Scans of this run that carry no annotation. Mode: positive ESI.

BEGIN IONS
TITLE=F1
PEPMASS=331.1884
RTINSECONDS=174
199.1241 999
132.0659 188
200.1272 155
133.0728 114
184.0994 105
104.0486 101
145.0752 100
149.0595 97
105.0327 91
229.1341 86
185.1089 80
291.1684 80
131.0624 78
173.1135 63
183.0877 62
171.0888 61
235.1010 59
312.2125 57
END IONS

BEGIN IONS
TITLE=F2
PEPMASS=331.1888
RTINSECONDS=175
199.1253 999
331.1930 499
200.1250 212
131.0606 130
133.0791 90
184.1003 83
132.0697 78
146.0742 66
145.0750 55
159.0930 54
172.0982 52
183.0902 51
186.1140 51
95.0064 50
314.1938 50
160.0938 47
134.0871 46
171.0960 44
END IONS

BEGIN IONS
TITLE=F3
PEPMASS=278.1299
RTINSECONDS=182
233.1001 999
278.1331 492
234.1024 203
160.0964 95
235.0868 90
200.1245 72
178.0447 70
261.1273 69
98.9758 66
261.1029 66
262.1193 63
179.0444 61
141.0677 58
171.1009 58
236.1131 58
132.0662 57
151.0249 55
202.1230 55
END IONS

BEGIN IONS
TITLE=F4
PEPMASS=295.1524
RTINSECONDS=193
211.0987 999
236.1078 170
212.1012 158
286.0400 152
184.0917 100
278.1216 96
235.0997 85
221.0939 76
101.9799 65
282.2156 65
77.0038 63
268.1512 62
175.0826 61
98.9740 55
292.9793 55
237.1251 54
147.1328 52
161.0715 45
END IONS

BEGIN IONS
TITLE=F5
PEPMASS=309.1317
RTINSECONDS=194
236.1080 999
237.1108 232
235.1003 227
294.1063 199
292.1291 157
221.0857 127
291.1226 75
215.0334 74
211.0958 72
242.0963 68
191.1900 61
233.1369 60
255.1506 60
291.1451 60
82.9010 57
196.0905 57
247.0919 55
295.1153 54
END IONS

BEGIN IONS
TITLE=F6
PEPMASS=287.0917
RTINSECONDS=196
242.0629 999
243.0648 424
210.0929 185
241.0513 143
131.0694 104
189.0459 99
214.0486 85
137.0950 82
198.9522 82
269.1780 81
261.1093 79
174.1158 75
139.0763 73
180.0990 73
247.9385 71
151.1275 70
245.2593 70
118.9013 68
END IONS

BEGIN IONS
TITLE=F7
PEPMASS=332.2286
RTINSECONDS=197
297.1982 999
314.2227 644
243.1518 579
269.2030 321
187.1219 293
330.2186 269
313.1946 257
132.0672 243
133.0798 223
315.2225 213
215.1602 210
215.1193 198
145.0752 187
298.2022 166
261.1537 145
188.1311 134
216.1209 134
173.1139 133
END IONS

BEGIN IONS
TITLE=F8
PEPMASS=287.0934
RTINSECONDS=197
242.0636 999
243.1302 97
243.0695 88
147.1425 85
211.0932 85
241.0494 85
269.1747 85
228.1240 83
160.0964 80
204.1806 78
210.0990 78
148.0872 76
197.0662 76
200.0420 76
257.1241 73
227.1429 71
242.1086 71
188.0983 69
END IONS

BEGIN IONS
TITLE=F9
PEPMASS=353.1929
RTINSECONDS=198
211.1002 999
143.1053 235
235.1085 170
125.0923 137
353.1973 133
212.1033 120
247.1094 96
323.1534 95
107.0837 84
215.1354 84
236.1052 83
281.0710 81
293.1359 79
119.0271 78
335.2101 73
351.1634 73
104.9900 71
203.0995 71
END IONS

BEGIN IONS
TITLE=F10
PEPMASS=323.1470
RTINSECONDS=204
236.1060 999
235.0990 442
250.1212 428
234.1155 316
237.1092 306
294.1090 292
119.0574 279
308.1236 241
248.1087 211
321.1867 211
294.1377 197
211.0887 190
238.1217 190
138.0092 173
163.1146 170
290.1170 166
94.1188 163
113.0574 156
END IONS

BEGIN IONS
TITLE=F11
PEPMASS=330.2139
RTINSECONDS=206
313.1941 999
145.0757 671
297.1986 596
314.2229 479
269.2048 303
315.2082 295
132.0662 287
316.2168 265
146.0759 206
297.2401 171
240.8509 168
125.0591 165
201.1499 165
169.0728 162
199.1205 152
289.8292 152
105.0368 149
298.2216 149
END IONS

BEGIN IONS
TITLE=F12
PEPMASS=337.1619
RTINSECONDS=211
236.1086 999
337.1670 437
237.1092 275
235.0987 258
322.1374 182
221.0855 175
250.1259 146
274.9706 118
200.9290 113
211.1872 107
189.1226 104
206.0576 93
335.1750 87
303.1548 82
205.0968 80
274.9969 80
280.9679 80
182.8825 78
END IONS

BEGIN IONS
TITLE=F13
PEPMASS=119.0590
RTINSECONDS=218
119.0621 999
92.0474 335
85.8749 98
68.9542 88
END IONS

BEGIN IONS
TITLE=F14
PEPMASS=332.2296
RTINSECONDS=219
297.1966 999
332.2341 583
314.2248 438
315.2153 222
298.2009 216
149.0616 190
131.0594 178
159.0931 124
132.0665 121
211.0976 105
187.0812 103
255.1915 98
105.0329 90
269.1974 90
273.1140 90
145.0773 87
127.0799 84
191.8038 83
END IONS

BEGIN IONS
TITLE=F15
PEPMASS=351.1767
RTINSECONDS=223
236.1080 999
303.1635 587
336.1600 415
235.1005 359
237.1075 225
349.1626 225
226.1191 141
146.0999 138
305.1839 138
248.1358 136
202.1032 131
194.0824 128
120.0686 125
221.0792 118
248.1013 115
290.1544 115
262.1289 113
224.1202 110
END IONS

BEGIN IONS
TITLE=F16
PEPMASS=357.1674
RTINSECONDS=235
236.1077 999
235.0988 398
237.1122 320
107.0519 258
323.2214 226
209.1007 200
342.1426 143
82.9789 138
222.9162 138
135.1185 136
223.2221 117
243.1990 111
196.0862 109
234.1109 102
251.1387 102
210.1044 100
222.0827 98
253.1477 96
END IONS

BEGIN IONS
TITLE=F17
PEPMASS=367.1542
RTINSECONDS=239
367.1567 999
322.1269 331
279.0718 228
324.1121 182
350.1680 160
236.1054 156
365.1934 146
237.1050 130
158.0900 93
71.9588 89
235.1068 89
264.1402 88
330.1690 86
229.1886 84
320.1010 81
155.1311 79
305.0978 79
219.0970 77
END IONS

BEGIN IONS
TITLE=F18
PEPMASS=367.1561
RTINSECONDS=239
367.1591 999
365.1988 315
279.0689 289
237.1144 173
217.1645 164
236.1051 162
323.1282 127
235.1027 111
339.1466 111
223.1123 104
210.1885 102
325.1223 91
326.1130 91
249.0107 89
322.1591 87
149.0617 82
281.0829 82
347.9664 80
END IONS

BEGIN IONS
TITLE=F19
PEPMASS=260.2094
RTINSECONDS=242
133.0769 999
134.0790 323
128.1405 150
131.0614 145
211.0975 123
145.1017 115
248.1076 115
55.0812 93
160.1140 93
125.0880 89
244.1477 89
98.9769 85
79.9190 82
128.1198 82
134.8897 82
132.0676 80
216.1691 80
140.1480 78
END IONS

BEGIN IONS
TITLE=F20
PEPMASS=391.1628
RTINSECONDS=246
391.1661 999
236.1071 516
149.0245 353
234.0893 342
233.0804 323
158.0835 307
173.0181 168
131.0626 160
377.2182 158
237.1129 150
234.1269 147
235.7554 134
172.0986 131
207.0348 131
235.0992 131
260.8748 131
153.1461 128
181.0755 128
END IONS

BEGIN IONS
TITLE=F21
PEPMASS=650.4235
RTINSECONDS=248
622.0306 999
623.0234 179
338.2240 149
540.0019 107
624.0169 91
177.1197 69
321.8752 67
270.0040 63
226.8913 62
240.9744 62
622.1721 62
187.0008 59
330.8954 59
314.0671 58
262.8151 57
262.9859 55
343.8941 55
596.5211 55
END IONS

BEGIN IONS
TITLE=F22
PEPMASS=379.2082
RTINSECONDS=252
236.1051 999
235.0982 182
237.1097 156
361.2028 120
365.1996 108
124.0826 106
211.1033 87
213.9355 87
243.1773 87
141.0559 83
234.0840 83
251.1332 81
350.1433 80
171.0895 78
197.0915 78
223.0647 78
274.9686 78
318.1790 78
END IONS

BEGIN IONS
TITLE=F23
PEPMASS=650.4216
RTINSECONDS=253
622.0294 999
540.0096 170
623.0352 124
147.1035 105
295.7943 90
177.1110 79
103.0821 76
477.9945 73
302.8675 69
315.9555 69
333.1312 69
478.9998 67
624.0418 67
402.1653 66
538.1553 66
296.1295 63
513.6733 63
287.9503 62
END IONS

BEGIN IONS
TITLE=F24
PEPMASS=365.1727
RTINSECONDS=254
233.1105 999
133.0733 571
221.1064 421
365.1721 272
222.1116 193
234.1121 177
226.1137 118
100.8546 111
232.0999 109
243.1496 109
209.1347 104
327.1625 104
123.8701 102
232.9610 102
61.9077 97
115.0623 97
259.0860 97
147.0341 95
END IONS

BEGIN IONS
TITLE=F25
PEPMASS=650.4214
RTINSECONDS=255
622.0295 999
540.0199 132
623.0360 114
624.0564 104
455.9864 99
133.0829 82
147.1118 77
406.8726 77
630.4285 71
201.0080 67
459.8120 65
103.0794 63
488.8508 60
504.4939 60
465.6593 59
586.8574 59
486.9007 58
478.9990 56
END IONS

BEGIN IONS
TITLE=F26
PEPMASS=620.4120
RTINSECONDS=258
540.0063 999
477.9891 370
475.9946 358
455.9850 325
558.0152 318
393.9733 277
415.9712 215
413.9793 206
541.0139 166
329.9581 139
457.9810 132
351.9615 120
331.9582 105
478.9686 102
289.9447 101
353.9593 88
391.9721 84
456.9956 74
END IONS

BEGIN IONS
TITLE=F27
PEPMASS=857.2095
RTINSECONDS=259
219.1763 999
622.0271 262
220.1798 210
623.0253 47
221.1836 41
622.0912 17
169.0213 16
620.7253 16
624.0338 16
840.7900 16
116.9686 15
185.1292 14
76.0228 14
147.1049 14
218.8881 14
123.0791 14
461.3526 13
457.7761 13
END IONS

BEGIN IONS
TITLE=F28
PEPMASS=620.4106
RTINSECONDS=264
540.0065 999
477.9852 444
558.0168 378
475.9914 346
393.9732 240
413.9756 156
541.0074 152
415.9758 132
331.9523 128
455.9889 119
289.9449 110
269.9413 96
351.9661 91
478.9932 87
416.9527 83
391.9731 82
204.9749 81
125.9903 79
END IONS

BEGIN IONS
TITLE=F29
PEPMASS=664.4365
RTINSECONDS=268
622.0240 999
623.0278 404
180.9780 185
103.0743 157
129.0940 148
230.8985 130
209.9779 125
526.5292 125
591.4953 125
452.7986 123
158.9661 121
403.0706 121
562.4144 121
662.3210 121
421.0033 118
539.9924 118
337.3726 116
240.9680 113
END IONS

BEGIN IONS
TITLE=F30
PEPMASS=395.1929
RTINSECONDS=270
395.1983 999
393.2002 299
290.1475 163
303.1396 147
302.1332 140
237.1101 138
107.0601 131
161.0261 131
317.1759 131
261.1189 127
351.1247 127
233.1976 124
250.2483 117
313.8944 115
354.0984 113
393.1949 113
249.1109 110
288.1390 108
END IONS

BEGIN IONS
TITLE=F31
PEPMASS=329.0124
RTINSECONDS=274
329.0153 999
273.9632 398
272.9468 283
202.1085 282
149.0633 184
286.9755 133
287.9668 128
174.1176 123
274.9583 116
160.0964 111
149.0932 96
187.0925 93
147.0517 91
203.1137 88
248.9697 88
222.2012 86
120.0707 83
137.1556 83
END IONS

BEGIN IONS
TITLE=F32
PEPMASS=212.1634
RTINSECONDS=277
184.0881 999
167.0567 881
210.0905 881
194.0737 585
183.0837 500
157.0756 421
195.0810 381
183.1058 375
140.0495 368
116.0564 362
140.9072 355
155.0564 355
142.0235 342
152.9494 329
146.0616 322
178.1245 322
193.0707 322
172.1013 309
END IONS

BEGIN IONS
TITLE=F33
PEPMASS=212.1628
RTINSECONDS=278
183.0833 999
194.0695 816
184.0858 715
167.0656 513
183.0466 506
195.0835 500
170.0710 472
210.0897 466
184.1108 439
177.1332 378
76.0644 371
140.9849 364
158.0800 364
107.0849 358
196.0594 351
186.0559 331
105.0451 324
144.0701 324
END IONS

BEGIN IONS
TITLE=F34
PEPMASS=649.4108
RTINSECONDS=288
622.0198 999
413.9804 155
540.0186 139
411.2357 125
247.1093 115
257.1623 115
133.0805 109
623.0219 109
130.0900 107
326.2239 103
508.0636 100
133.9812 97
175.0247 96
333.9297 94
403.2662 94
103.0753 92
228.9807 92
324.9466 92
END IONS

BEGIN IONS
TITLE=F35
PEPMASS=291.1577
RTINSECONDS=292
291.1621 999
248.1054 608
234.0907 216
247.0992 203
289.2376 102
249.1075 97
289.1415 85
274.1372 76
137.8367 68
195.0868 62
230.1924 62
236.0956 62
275.1390 62
246.1029 60
146.0761 59
164.0866 59
235.0998 59
245.1974 59
END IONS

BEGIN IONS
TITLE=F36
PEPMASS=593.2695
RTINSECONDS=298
593.2711 999
303.1271 365
247.0969 184
290.1512 182
383.1887 170
550.2125 163
576.2535 152
289.1399 119
427.1663 93
571.4910 93
551.2163 91
455.8249 87
249.1172 84
104.9977 82
266.1330 81
305.1461 81
278.9880 78
306.1468 78
END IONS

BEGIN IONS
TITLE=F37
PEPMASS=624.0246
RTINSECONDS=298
622.0286 999
540.0067 103
477.9900 51
558.0168 49
624.0323 46
475.9950 27
393.9717 26
331.9514 20
455.9892 18
541.0097 16
353.9570 14
415.9718 14
413.9700 14
309.9549 13
289.9436 11
291.9479 11
478.9835 10
END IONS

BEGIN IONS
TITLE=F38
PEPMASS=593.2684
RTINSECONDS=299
593.2750 999
303.1249 579
383.1847 247
291.1590 200
305.1391 158
499.1971 155
418.8805 145
285.0557 143
294.2027 123
495.1535 121
307.1564 118
273.0840 116
360.8962 116
133.0855 113
206.2289 113
268.9955 113
428.1698 113
448.9271 113
END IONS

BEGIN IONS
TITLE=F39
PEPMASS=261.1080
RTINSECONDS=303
259.2202 999
132.0684 555
98.9744 178
158.9941 154
145.0763 145
127.9376 97
107.9509 96
105.0002 94
229.1434 89
207.0464 86
187.1274 84
116.9889 81
159.9933 81
146.0812 78
186.1128 78
259.1348 76
178.1350 74
219.0851 74
END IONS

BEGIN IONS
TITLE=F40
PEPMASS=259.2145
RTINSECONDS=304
259.2179 999
132.0683 153
98.9742 147
145.0745 145
257.2031 107
146.0825 97
160.0110 89
133.0233 75
134.0758 73
147.0856 71
140.0036 67
100.9445 65
131.0679 65
132.1121 61
177.0116 60
116.1507 56
133.0738 55
147.1692 52
END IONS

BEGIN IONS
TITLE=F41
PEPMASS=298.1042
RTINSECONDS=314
271.0977 999
256.9668 670
155.0880 546
199.0017 546
241.1597 494
143.0966 484
154.9057 474
232.9700 463
180.1257 432
265.1737 432
208.9931 422
213.0957 422
131.0604 412
166.0945 412
265.0895 412
278.2776 402
272.1026 391
239.1198 371
END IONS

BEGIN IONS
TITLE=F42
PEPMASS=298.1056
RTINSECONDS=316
271.1005 999
208.9994 447
196.9211 320
122.8893 314
281.1976 303
172.9500 281
132.0708 270
169.0987 259
240.0030 259
272.0982 254
282.0852 254
136.0841 248
154.0481 237
281.0806 237
155.0815 232
210.9905 232
254.1863 226
177.1357 221
END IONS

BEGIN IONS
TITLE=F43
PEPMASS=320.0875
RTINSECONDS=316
267.1476 999
238.1128 792
257.2007 646
186.9918 548
258.8905 548
254.9764 536
266.1329 524
293.1461 524
227.9378 500
167.0415 487
211.0772 487
295.1617 487
99.9796 475
300.1809 475
237.1006 463
272.1123 463
300.1396 463
253.9106 451
END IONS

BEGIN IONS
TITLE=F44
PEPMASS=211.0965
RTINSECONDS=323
211.0993 999
184.0843 234
194.0748 165
143.0552 107
185.0845 107
140.0468 99
157.0689 99
133.1012 95
208.1063 95
170.0750 89
132.9531 87
142.9587 85
195.1103 83
183.0922 77
150.9711 75
129.0466 73
169.0729 73
195.0754 69
END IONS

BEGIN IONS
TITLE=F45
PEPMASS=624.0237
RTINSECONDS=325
622.0276 999
540.0063 119
477.9889 42
393.9686 40
558.0128 38
455.9826 34
413.9748 26
624.0270 24
329.9607 22
475.9933 21
541.0081 21
559.0179 19
457.9863 19
351.9608 18
415.9736 18
352.9452 15
331.9572 15
290.9295 14
END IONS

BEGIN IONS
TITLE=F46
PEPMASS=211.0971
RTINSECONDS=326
211.0999 999
184.0865 443
194.0749 317
183.0779 146
128.9585 143
155.0593 143
167.0619 143
130.9762 138
195.0867 132
149.1321 129
196.0794 129
185.0996 121
145.0755 109
132.9613 107
139.0391 101
180.9166 101
158.0849 98
169.0574 98
END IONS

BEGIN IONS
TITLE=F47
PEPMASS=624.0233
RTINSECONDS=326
622.0281 999
540.0035 112
477.9890 61
558.0140 50
475.9957 39
393.9712 35
455.9824 33
413.9756 25
541.0067 24
415.9710 21
331.9565 20
351.9638 18
287.9454 14
206.9718 14
352.9530 12
457.9839 12
291.9432 12
394.9654 10
END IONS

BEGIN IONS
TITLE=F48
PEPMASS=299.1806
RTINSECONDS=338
299.1849 999
208.9877 594
271.0981 468
297.2427 392
137.1045 354
117.0718 322
247.1708 316
272.1191 310
240.9931 303
286.1345 297
126.0396 291
198.9991 291
254.1485 291
283.1955 291
77.0213 266
265.1836 266
239.1568 259
256.9586 259
END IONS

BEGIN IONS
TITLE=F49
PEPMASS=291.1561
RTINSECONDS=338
171.1393 999
248.1094 346
230.1555 335
231.1584 264
188.1076 228
289.1454 189
234.0861 123
289.2996 121
157.0541 112
210.0934 107
181.1280 102
184.9833 97
153.1290 94
172.1378 90
289.1096 90
132.9545 88
209.9291 88
160.0789 87
END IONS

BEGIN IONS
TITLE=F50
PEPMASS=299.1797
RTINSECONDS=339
299.1794 999
271.0951 465
146.0832 339
109.1048 327
136.1213 310
198.9987 299
98.9764 281
145.0372 276
163.0742 276
135.1139 258
194.0687 258
264.8922 258
273.1304 258
282.1691 253
283.2022 253
293.1906 241
211.1525 230
270.0859 230
END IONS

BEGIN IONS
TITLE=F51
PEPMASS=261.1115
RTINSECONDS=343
261.1147 999
143.0601 283
98.9733 201
93.9222 183
259.2154 180
122.0949 144
92.0659 139
144.0689 139
151.1056 134
158.9989 129
148.1163 126
225.1455 124
234.1066 124
248.1078 118
248.7691 116
99.9757 113
121.1146 113
198.9496 111
END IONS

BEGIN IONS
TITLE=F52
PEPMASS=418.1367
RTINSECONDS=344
373.1216 999
401.1168 579
374.1254 505
418.1387 210
402.1182 198
375.1263 153
104.9945 38
403.3505 38
283.1285 37
284.2207 36
223.1212 35
256.9490 34
292.9932 34
305.0898 34
256.9728 33
306.8777 33
373.0475 32
401.8144 32
END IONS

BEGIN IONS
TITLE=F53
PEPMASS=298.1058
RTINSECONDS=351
198.9912 999
212.0955 763
219.1793 737
276.9789 737
208.9832 723
159.1217 697
152.0825 684
281.0844 658
98.9732 644
244.9201 592
229.8091 579
274.9705 579
254.9511 565
282.0755 565
197.1166 539
278.2114 539
200.9346 526
210.9820 526
END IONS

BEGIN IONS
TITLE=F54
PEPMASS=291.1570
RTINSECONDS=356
291.1609 999
248.1040 743
234.0944 228
247.0954 210
249.1051 198
273.1369 129
148.1623 127
233.1858 122
164.9459 115
191.9663 113
139.1541 111
274.2192 111
221.0823 106
274.1307 106
171.1374 104
119.0836 102
132.0686 102
132.9639 102
END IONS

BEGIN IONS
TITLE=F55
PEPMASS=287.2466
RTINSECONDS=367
287.2499 999
132.0696 290
284.7301 143
183.9462 118
184.8859 106
213.1393 100
145.0722 95
133.0683 89
137.0951 87
248.1108 87
271.0966 87
157.0889 83
171.0828 79
204.8832 79
258.1073 79
146.0856 75
215.1472 75
83.0568 73
END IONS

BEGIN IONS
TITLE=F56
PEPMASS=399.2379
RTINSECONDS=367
246.7939 999
378.0337 965
300.8947 931
260.8717 914
352.8424 880
379.0521 863
184.8913 829
215.1122 829
211.0340 813
379.2642 813
159.9682 796
390.0316 796
331.9526 779
337.8221 745
216.9564 728
214.7536 711
169.1195 694
245.1784 694
END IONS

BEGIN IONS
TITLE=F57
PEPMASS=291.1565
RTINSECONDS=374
248.1065 999
159.0228 932
247.0949 875
169.1014 523
132.9568 504
215.0772 504
147.1064 495
289.1968 495
210.0934 485
168.9231 476
246.1008 466
160.0260 457
182.0498 447
236.0976 447
222.0904 428
289.1427 419
121.1037 409
142.1278 409
END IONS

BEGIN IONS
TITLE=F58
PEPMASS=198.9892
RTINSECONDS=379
98.9744 999
145.9582 191
116.9470 187
82.0954 177
126.9680 177
116.9719 173
116.9986 156
112.9729 149
144.0951 146
146.9545 146
128.9608 128
152.9587 125
169.0755 121
175.9838 121
144.9533 108
172.9553 108
157.9734 87
68.0834 80
END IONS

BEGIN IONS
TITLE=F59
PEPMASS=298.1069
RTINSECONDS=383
298.1100 999
212.0840 128
128.9157 114
155.1064 101
212.9362 97
179.1104 93
247.2444 93
210.9936 91
271.0960 91
282.2793 91
133.9100 85
208.9945 85
296.2528 85
98.9743 83
158.8861 77
235.8899 77
179.1290 72
195.0756 70
END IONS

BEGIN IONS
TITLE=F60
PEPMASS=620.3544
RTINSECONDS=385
540.0043 999
558.0136 399
477.9930 396
393.9692 244
290.9188 185
455.9898 185
475.9999 181
413.9763 165
351.9658 164
373.9662 144
433.9869 144
541.0049 130
329.9614 117
331.9555 117
262.9796 110
395.9687 106
229.9538 105
391.9736 105
END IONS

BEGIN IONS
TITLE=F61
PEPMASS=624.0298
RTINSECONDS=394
622.0293 999
540.0057 123
477.9908 52
393.9732 33
475.9958 28
558.0201 27
455.9848 24
624.0331 23
541.0077 23
457.9820 20
415.9732 20
269.9412 19
331.9572 18
333.9499 16
246.9278 13
520.0033 13
413.9782 13
353.9554 12
END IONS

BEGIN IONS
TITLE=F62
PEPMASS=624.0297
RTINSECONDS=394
622.0288 999
540.0026 111
477.9859 42
541.0021 38
455.9911 34
415.9765 34
624.0325 30
413.9765 25
393.9734 23
558.0126 23
475.9913 19
125.9906 19
289.9495 16
333.9620 16
411.9806 14
371.9635 13
288.9364 12
476.9884 12
END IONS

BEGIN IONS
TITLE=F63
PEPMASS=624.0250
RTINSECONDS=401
622.0295 999
540.0034 158
477.9864 66
624.0292 49
393.9684 42
475.9932 40
415.9711 35
455.9850 31
541.0060 28
269.9362 26
558.0128 24
411.9792 24
331.9565 22
413.9816 21
559.0208 19
333.9454 17
391.9797 16
353.9602 15
END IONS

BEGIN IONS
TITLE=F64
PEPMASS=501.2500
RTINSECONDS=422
501.2564 999
338.9638 208
104.9890 189
223.0722 146
161.9640 108
180.9863 108
240.9964 108
162.0779 104
254.9804 104
269.0075 102
186.9958 100
356.9898 94
156.9097 92
202.0724 92
203.0856 92
256.9652 92
274.9675 92
419.1700 90
END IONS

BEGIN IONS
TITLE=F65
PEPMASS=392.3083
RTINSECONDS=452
392.3134 999
172.9736 187
338.9889 178
230.0442 175
279.0344 150
255.1733 138
104.9920 135
186.9981 135
208.9908 135
336.1866 135
350.1469 135
299.1483 129
222.0856 126
369.0750 126
235.2793 123
250.1854 123
390.1218 120
361.1945 117
END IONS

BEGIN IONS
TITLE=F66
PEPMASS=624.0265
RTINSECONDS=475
622.0287 999
540.0038 167
475.9926 68
477.9916 59
393.9669 45
624.0314 38
455.9897 36
558.0139 34
541.0164 31
457.9905 30
204.9757 28
413.9775 28
290.9290 26
621.7355 26
330.9720 25
415.9669 21
352.9463 20
269.9401 19
END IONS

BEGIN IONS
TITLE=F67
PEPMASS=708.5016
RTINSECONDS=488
551.3309 999
663.4570 647
607.3953 509
495.2722 479
254.9896 355
269.0010 288
104.9922 277
228.9782 273
664.4636 225
342.8889 221
341.2486 213
402.9557 213
682.5767 202
344.2157 195
262.9768 183
608.3899 183
317.9420 180
467.8551 180
END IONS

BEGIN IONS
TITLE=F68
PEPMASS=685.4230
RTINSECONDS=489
128.9559 999
344.9818 888
320.0872 878
284.9923 626
368.8122 555
367.8696 545
359.2064 535
343.1209 525
683.4370 525
285.9229 515
498.3142 515
104.9861 504
129.0672 504
291.9563 484
424.8769 474
459.9489 474
257.2491 464
372.8943 464
END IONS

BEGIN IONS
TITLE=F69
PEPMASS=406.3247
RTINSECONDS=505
104.9929 999
269.8117 776
185.8852 705
187.0013 682
314.9704 658
207.0323 623
223.2016 600
79.9316 588
80.0934 576
323.2397 541
184.8962 529
296.8420 505
324.2164 505
222.9610 494
324.1831 494
381.0477 494
262.8703 482
255.9843 470
END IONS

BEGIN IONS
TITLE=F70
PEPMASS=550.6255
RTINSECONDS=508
550.6277 999
304.9720 302
104.9921 236
215.9151 155
363.9134 155
474.8527 130
302.8652 120
548.2402 115
318.7364 108
162.9422 106
246.9315 106
129.9865 101
266.9968 101
390.8924 101
119.0532 98
197.9552 98
297.2589 98
548.6174 98
END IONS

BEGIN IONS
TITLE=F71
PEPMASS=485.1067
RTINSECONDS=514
283.0559 999
281.0574 889
225.0429 857
224.0702 761
209.0303 645
225.0658 638
301.0674 619
104.9916 587
226.0471 503
119.0664 425
254.9891 419
284.0604 406
162.1336 387
184.8906 380
208.0304 380
362.0401 367
286.0271 354
299.0857 354
END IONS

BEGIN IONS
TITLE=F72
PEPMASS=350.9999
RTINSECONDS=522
104.9921 999
186.9968 531
184.8900 469
268.9966 181
82.9445 144
283.2857 134
266.1558 129
46.0506 119
186.9626 117
95.0801 114
45.0466 109
349.2248 109
151.1300 102
180.9299 102
252.9167 102
333.1056 102
185.8985 99
178.0182 92
END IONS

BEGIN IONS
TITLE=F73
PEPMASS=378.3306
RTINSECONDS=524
378.3353 999
184.8879 107
129.0670 103
213.1046 92
228.9931 86
193.9330 82
262.8702 73
104.9922 69
294.0051 65
119.0619 61
297.0166 57
255.2397 55
376.2731 52
END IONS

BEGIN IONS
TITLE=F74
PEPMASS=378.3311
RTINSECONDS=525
220.9907 999
364.1752 978
269.0119 936
285.0121 915
211.9942 874
104.9901 832
174.9724 811
184.8896 707
129.9791 687
218.7557 666
263.1308 583
183.8950 520
209.1376 479
217.1909 479
335.2032 479
127.1359 416
END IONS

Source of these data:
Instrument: impact
Study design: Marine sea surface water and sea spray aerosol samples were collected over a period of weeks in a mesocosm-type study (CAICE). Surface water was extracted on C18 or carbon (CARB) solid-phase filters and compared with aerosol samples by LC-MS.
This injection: material: sea surface water; extract: carbon solid-phase filter; method: injection 20 uL
Dataset: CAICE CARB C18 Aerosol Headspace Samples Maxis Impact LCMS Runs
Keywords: CAICE
